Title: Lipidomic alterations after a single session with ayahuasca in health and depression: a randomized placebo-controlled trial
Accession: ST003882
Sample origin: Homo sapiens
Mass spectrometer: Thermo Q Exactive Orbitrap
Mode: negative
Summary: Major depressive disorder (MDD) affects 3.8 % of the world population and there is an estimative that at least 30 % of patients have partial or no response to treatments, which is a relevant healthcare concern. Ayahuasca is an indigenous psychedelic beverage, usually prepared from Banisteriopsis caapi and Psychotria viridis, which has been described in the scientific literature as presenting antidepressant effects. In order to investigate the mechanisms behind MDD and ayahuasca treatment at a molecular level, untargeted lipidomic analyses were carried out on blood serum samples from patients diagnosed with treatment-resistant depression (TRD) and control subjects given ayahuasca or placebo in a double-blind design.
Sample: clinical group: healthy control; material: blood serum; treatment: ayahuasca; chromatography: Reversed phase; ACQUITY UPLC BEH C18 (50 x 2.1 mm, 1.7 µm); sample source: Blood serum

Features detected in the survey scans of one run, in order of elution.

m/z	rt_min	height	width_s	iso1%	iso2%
843.8535	11.39	4.7e5	10	-	-
141.0225	11.39	4.0e5	13	-	-
953.6598	11.39	3.1e5	6	-	-
325.2008	11.39	2.3e5	5	-	-
651.2459	11.39	2.2e5	5	-	-
519.1493	11.39	2.0e5	4	-	-
141.0616	11.39	1.8e5	6	-	-
377.0582	11.40	3.5e5	7	-	-
144.1109	11.40	2.5e5	10	-	-
341.2229	11.40	1.8e5	7	-	-
257.0519	11.41	2.9e5	21	-	-
848.6538	11.41	2.4e5	7	-	-
469.1575	11.41	1.9e5	4	-	-
619.3001	11.42	2.8e5	7	-	-
243.0873	11.42	2.2e5	5	-	-
531.2831	11.43	5.0e5	26	-	-
521.5302	11.43	4.7e5	9	-	-
355.0106	11.43	2.3e5	12	-	-
357.2281	11.43	1.9e5	12	-	-
621.0011	11.45	2.9e5	14	-	-
347.2077	11.45	2.2e5	4	-	-
397.2236	11.45	2.1e5	7	-	-
699.6146	11.46	5.1e5	26	-	-
484.3126	11.46	2.2e5	8	-	-
159.1026	11.46	1.9e5	5	-	-
443.2282	11.47	2.6e5	9	-	-
200.1737	11.47	2.4e5	11	-	-
885.8999	11.48	3.3e5	9	90	-
369.1916	11.48	2.4e5	9	-	-
340.2938	11.48	2.1e5	6	-	-
676.7052	11.49	3.7e5	7	-	-
927.9470	11.49	3.0e5	8	-	-
302.9990	11.49	2.7e5	39	-	-
561.2883	11.49	2.3e5	4	-	-
475.1746	11.49	2.3e5	4	-	-
591.6085	11.49	2.1e5	6	-	-
383.3166	11.49	1.8e5	4	-	-
489.1906	11.51	2.6e5	9	-	-
409.3319	11.51	2.1e5	9	-	-
217.0138	11.52	4.3e5	25	-	-
406.2885	11.52	2.8e5	12	-	-
283.2282	11.52	2.3e5	10	-	-
441.0181	11.52	2.0e5	6	-	-
461.3125	11.52	1.9e5	9	-	-
422.3019	11.53	4.0e5	105	-	-
173.0042	11.53	3.1e5	16	-	-
248.9603	11.53	2.3e5	4	-	-
194.9887	11.53	2.2e5	11	-	-
847.6521	11.54	4.5e5	18	-	-
540.3474	11.54	3.0e5	11	-	-
203.9826	11.54	2.9e5	38	-	-
369.2644	11.54	2.7e5	9	-	-
475.2906	11.54	2.6e5	9	-	-
211.0976	11.54	2.4e5	6	-	-
195.1027	11.54	2.2e5	6	-	-
209.0672	11.55	2.9e5	17	-	-
283.1184	11.55	2.1e5	8	-	-
382.3407	11.55	2.0e5	5	-	-
433.2807	11.55	1.9e5	9	-	-
329.1969	11.56	2.9e5	7	-	-
284.0304	11.56	2.9e5	19	-	-
141.0123	11.56	2.7e5	10	-	-
447.2237	11.56	2.6e5	25	-	-
352.2129	11.56	2.1e5	8	-	-
197.1183	11.56	2.0e5	5	-	-
279.1635	11.56	1.7e5	4	-	-
383.1436	11.58	3.1e5	21	-	-
401.1814	11.58	2.8e5	10	-	-
379.1973	11.58	2.8e5	13	-	-
202.9969	11.58	2.1e5	4	-	-
515.3222	11.58	2.1e5	6	-	-
355.2125	11.58	2.0e5	5	-	-
362.9817	11.59	4.1e5	106	-	-
337.2052	11.59	3.0e5	11	-	-
257.2396	11.59	2.5e5	9	-	-
563.5765	11.59	2.5e5	6	-	-
745.7809	11.60	4.7e5	7	-	-
523.2556	11.60	2.7e5	21	-	-
411.1789	11.60	2.5e5	8	-	-
429.2127	11.61	4.6e5	94	-	-
509.3531	11.61	3.4e5	11	-	-
375.1788	11.61	2.4e5	4	-	-
353.3061	11.61	2.3e5	13	-	-
137.0607	11.61	2.3e5	4	-	-
108.9964	11.61	2.2e5	10	-	-
335.1265	11.61	2.1e5	7	-	-
1089.8279	11.62	3.7e5	4	-	-
391.1974	11.62	3.5e5	71	-	-
475.1748	11.62	2.5e5	9	-	-
447.2709	11.64	3.2e5	13	-	-
577.5924	11.64	2.9e5	16	-	-
377.2182	11.64	2.8e5	16	-	-
365.2359	11.64	2.4e5	9	-	-
110.9758	11.64	2.3e5	10	-	-
206.9944	11.65	3.6e5	95	-	-
1164.8951	11.65	2.8e5	16	-	-
487.2548	11.65	2.8e5	8	-	-
477.2701	11.65	2.8e5	6	-	-
116.9209	11.65	2.6e5	7	-	-
670.2975	11.65	2.2e5	9	-	-
173.0818	11.66	4.5e5	96	-	-
382.3408	11.66	3.1e5	32	-	-
178.1237	11.66	2.8e5	22	-	-
227.0536	11.66	2.6e5	9	-	-
619.2992	11.66	2.5e5	10	-	-
317.1241	11.66	1.9e5	11	-	-
214.1530	11.67	3.5e5	77	-	-
125.0971	11.67	3.1e5	21	-	-
327.2178	11.67	2.8e5	19	-	-
351.2517	11.67	2.7e5	19	-	-
287.0446	11.67	2.6e5	18	-	-
213.0768	11.67	2.4e5	14	-	-
787.8281	11.68	4.2e5	6	52	-
355.1762	11.68	3.5e5	8	-	-
311.1498	11.68	2.8e5	4	-	-
591.5718	11.68	2.4e5	5	-	-
208.0155	11.68	2.1e5	12	-	-
178.9784	11.68	2.0e5	9	-	-
483.1731	11.68	2.0e5	6	-	-
467.2056	11.70	2.9e5	8	-	-
491.2470	11.70	2.6e5	9	-	-
127.0400	11.70	2.6e5	29	-	-
287.9943	11.70	2.5e5	10	-	-
341.2226	11.70	2.3e5	7	-	-
431.1917	11.70	1.9e5	6	-	-
199.1339	11.71	3.6e5	86	-	-
341.1370	11.71	3.6e5	29	-	-
311.1268	11.71	3.1e5	14	-	-
401.2542	11.71	2.9e5	29	-	-
469.2209	11.71	2.6e5	7	-	-
491.2860	11.71	2.6e5	4	-	-
394.2703	11.71	2.5e5	6	-	-
214.1086	11.71	2.4e5	15	-	-
661.5247	11.71	2.1e5	6	-	-
387.2750	11.71	2.1e5	8	-	-
355.2125	11.71	1.9e5	7	-	-
141.0613	11.71	1.8e5	4	-	-
495.2245	11.72	2.8e5	7	-	-
508.2395	11.72	2.7e5	16	-	-
371.2803	11.72	2.3e5	17	-	-
347.1711	11.73	4.7e5	96	-	-
359.2437	11.73	2.8e5	15	-	-
423.4207	11.73	2.6e5	19	-	-
397.1622	11.73	2.1e5	13	-	-
287.1864	11.74	4.5e5	77	-	-
187.0098	11.74	2.9e5	8	-	-
337.2053	11.74	2.7e5	9	-	-
353.1987	11.74	2.4e5	6	-	-
355.1526	11.74	1.9e5	6	-	-
829.8744	11.77	3.4e5	6	-	-
843.8891	11.77	2.8e5	6	-	-
125.9947	11.77	2.6e5	27	-	-
297.2071	11.77	2.2e5	5	-	-
1163.8947	11.78	3.4e5	21	-	-
151.0400	11.78	2.7e5	22	-	-
282.2522	11.78	2.3e5	5	-	-
385.2232	11.79	3.1e5	10	-	-
299.2228	11.79	3.0e5	22	-	-
311.1498	11.79	2.6e5	7	-	-
515.3001	11.79	2.4e5	9	-	-
417.2493	11.80	3.8e5	94	-	-
357.2282	11.80	3.1e5	64	-	-
380.1569	11.80	2.6e5	11	-	-
248.9602	11.80	2.4e5	6	-	-
320.1100	11.80	2.3e5	10	-	-
365.2359	11.80	2.2e5	4	-	-
451.3792	11.80	2.0e5	4	-	-
387.1659	11.81	3.6e5	39	-	-
478.2291	11.81	2.6e5	10	-	-
436.1824	11.81	2.5e5	5	-	-
369.2643	11.81	2.1e5	6	-	-
203.0294	11.81	1.8e5	6	-	-
383.3165	11.83	3.9e5	55	-	-
621.0007	11.83	3.0e5	11	-	-
459.2236	11.83	2.8e5	15	-	-
391.2336	11.83	2.8e5	12	-	-
110.9757	11.83	2.6e5	13	-	-
503.2860	11.84	4.2e5	103	-	-
303.1813	11.84	3.9e5	102	-	-
338.2395	11.84	3.7e5	41	-	-
748.5277	11.84	3.4e5	6	-	-
668.6021	11.84	3.3e5	44	-	-
591.5719	11.84	3.1e5	22	-	-
385.2595	11.84	2.9e5	41	-	-
537.4882	11.84	2.5e5	6	-	-
387.2388	11.84	2.4e5	26	-	-
492.2456	11.84	2.4e5	7	-	-
291.1451	11.84	2.4e5	9	-	-
383.1435	11.85	3.7e5	25	-	-
139.0764	11.85	3.0e5	27	-	-
150.0018	11.85	2.9e5	22	-	-
477.3063	11.85	2.3e5	11	-	-
871.9197	11.85	2.2e5	5	-	-
387.2752	11.85	2.0e5	5	-	-
403.2336	11.86	4.8e5	29	-	-
127.0764	11.86	4.2e5	96	-	-
409.4048	11.86	3.4e5	87	-	-
341.1602	11.86	3.2e5	37	-	-
358.9619	11.86	2.5e5	5	-	-
125.0431	11.86	2.3e5	6	-	-
